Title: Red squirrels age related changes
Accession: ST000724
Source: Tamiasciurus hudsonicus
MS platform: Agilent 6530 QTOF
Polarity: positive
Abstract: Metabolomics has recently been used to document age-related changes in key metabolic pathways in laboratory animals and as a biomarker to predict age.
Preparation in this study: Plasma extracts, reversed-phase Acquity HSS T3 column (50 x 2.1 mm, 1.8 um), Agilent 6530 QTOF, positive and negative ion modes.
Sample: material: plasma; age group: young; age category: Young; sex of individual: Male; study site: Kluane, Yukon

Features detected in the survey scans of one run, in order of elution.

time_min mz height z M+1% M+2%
27.44 167.068 3.3e3 - - -
27.44 812.676 2.4e3 - - -
27.44 144.974 2.3e3 - - -
27.46 864.647 6.3e3 - - -
27.47 834.680 1.2e4 1 53 18
27.47 440.809 2.8e3 - - -
27.47 676.623 1.1e4 1 51 -
27.47 654.639 5.3e3 1 46 17
27.49 892.701 5.0e3 1 63 30
27.49 928.791 2.4e3 - - -
27.52 631.530 8.1e3 1 50 -
27.58 629.554 2.5e3 - - -
27.58 667.671 2.5e3 - - -
27.59 622.615 1.5e4 1 46 15
27.59 604.603 9.0e3 1 48 16
27.60 305.019 2.9e3 - - -
27.63 868.684 6.5e3 1 58 -
27.63 902.762 2.7e3 - - -
27.65 891.728 2.6e3 - - -
27.66 827.699 2.3e3 - - -
27.68 901.749 3.7e3 - - -
27.68 158.999 3.4e3 - - -
27.71 719.565 2.7e3 - - -
27.74 931.761 2.7e3 - - -
27.76 185.110 2.9e3 - - -
27.76 787.615 2.7e3 1 75 -
27.77 185.108 2.5e3 - - -
27.77 902.768 2.6e3 - - -
27.80 648.629 9.3e3 1 44 14
27.81 630.617 4.6e3 - - -
27.81 631.612 2.5e3 - - -
27.82 185.987 2.6e3 - - -
27.82 147.954 2.6e3 - - -
27.83 803.694 2.9e3 1 59 -
27.84 693.556 3.7e3 - - -
27.85 948.799 3.3e3 - - -
27.87 949.758 4.0e3 - - -
27.87 683.547 4.0e3 1 51 26
27.88 886.677 2.3e3 - - -
27.90 657.544 3.2e3 - - -
27.91 931.761 2.7e3 - - -
27.92 912.801 5.5e3 1 72 31
27.92 290.927 2.9e3 - - -
27.92 926.817 1.6e4 - - -
27.93 902.784 3.1e3 - - -
27.97 910.621 4.7e3 1 83 40
27.98 427.327 1.1e4 2 57 -
27.98 895.668 3.9e3 1 70 63
28.00 919.720 4.8e3 - - -
28.01 818.707 2.7e3 - - -
28.01 902.776 2.6e3 - - -
28.03 167.066 2.6e3 - - -
28.03 956.765 2.4e3 - - -
28.04 950.759 2.6e3 - - -
28.06 619.528 1.5e4 1 48 11
28.06 927.818 1.1e4 1 43 -
28.07 185.109 2.5e3 - - -
28.13 842.715 2.5e3 1 45 -
28.16 900.790 7.0e3 - - -
28.16 841.715 3.6e3 - - -
28.16 901.756 3.5e3 - - -
28.16 920.726 3.3e3 1 76 -
28.17 657.545 2.9e3 - - -
28.17 895.722 2.5e3 - - -
28.18 670.570 4.0e3 - - -
28.18 683.575 2.4e3 - - -
28.22 906.752 1.3e4 - - -
28.22 883.763 3.5e3 - - -
28.22 185.112 2.7e3 - - -
28.22 460.356 2.7e3 1 29 -
28.22 886.681 4.1e3 - - -
28.22 624.632 2.8e3 - - -
28.22 902.783 2.7e3 - - -
28.24 646.606 2.9e3 - - -
28.25 460.358 2.9e3 - - -
28.27 185.109 2.6e3 - - -
28.27 290.928 2.5e3 - - -
28.29 305.019 3.2e3 - - -
28.30 633.508 1.1e4 1 45 14
28.31 856.682 7.8e3 - - -
28.34 885.677 6.0e3 - - -
28.34 182.973 5.4e3 - - -
28.34 857.690 4.8e3 1 34 -
28.35 690.636 6.4e3 1 50 17
28.37 668.650 8.6e3 - - -
28.37 907.762 4.2e3 1 51 -
28.38 701.550 2.5e3 - - -
28.40 874.780 3.0e3 - - -
28.43 640.588 5.4e3 1 51 -
28.43 331.259 2.4e3 2 58 -
28.45 185.112 2.6e3 - - -
28.46 605.551 1.1e4 1 45 14
28.47 847.591 3.5e3 - - -
28.47 147.955 2.5e3 - - -
28.49 618.620 1.4e4 - - -
28.49 848.593 2.3e3 - - -
28.50 695.590 3.4e3 - - -
28.50 875.747 2.8e3 - - -
28.51 669.570 3.3e3 - - -
28.52 619.622 6.6e3 1 27 -
28.56 931.766 3.0e3 - - -
28.56 599.503 2.4e3 - - -
28.58 844.681 4.5e3 1 66 -
28.58 167.070 2.8e3 - - -
28.58 167.068 3.3e3 - - -
28.60 158.999 3.4e3 - - -
28.66 167.067 2.7e3 - - -
28.68 128.984 2.4e3 - - -
28.69 205.990 2.4e3 - - -
28.72 684.615 2.5e3 - - -
28.74 305.019 3.0e3 - - -
28.75 659.526 6.3e3 1 45 -
28.77 817.713 2.9e3 1 55 -
28.77 735.583 2.7e3 1 51 -
28.82 933.722 3.2e3 1 63 -
28.83 688.558 2.4e3 - - -
28.88 371.356 2.5e3 - - -
28.93 829.714 5.7e3 - - -
28.97 830.718 3.1e3 1 39 -
29.00 864.658 3.5e3 - - -
29.01 371.354 2.5e3 - - -
29.05 674.585 5.6e3 - - -
29.11 371.359 2.5e3 - - -
29.14 305.015 2.3e3 - - -
29.15 876.723 2.9e3 - - -
29.16 185.987 2.4e3 - - -
29.17 894.698 4.5e3 - - -
29.17 185.110 2.6e3 - - -
29.18 927.782 3.0e3 - - -
29.18 735.583 2.4e3 - - -
29.21 688.558 2.5e3 - - -
29.25 182.974 5.5e3 - - -
29.26 660.626 3.1e3 - - -
29.30 685.547 5.1e3 1 44 -
29.32 693.559 2.8e3 - - -
29.33 371.355 2.4e3 - - -
29.34 870.699 7.7e3 1 63 -
29.42 935.737 3.0e3 - - -
29.45 147.952 2.3e3 - - -
29.46 688.562 2.7e3 1 54 -
29.48 703.566 3.4e3 - - -
29.50 185.109 2.5e3 - - -
29.52 902.743 3.5e3 - - -
29.53 896.700 4.0e3 - - -
29.53 926.766 2.4e3 - - -
29.59 632.635 1.6e4 1 46 12
29.59 734.573 2.4e3 - - -
29.67 895.692 6.1e3 - - -
29.71 819.651 3.0e3 - - -
29.72 158.999 3.5e3 - - -
29.74 147.954 2.3e3 - - -
29.79 902.755 5.2e3 - - -
29.81 182.976 5.1e3 - - -
29.84 185.113 2.5e3 - - -
29.90 902.773 4.8e3 - - -
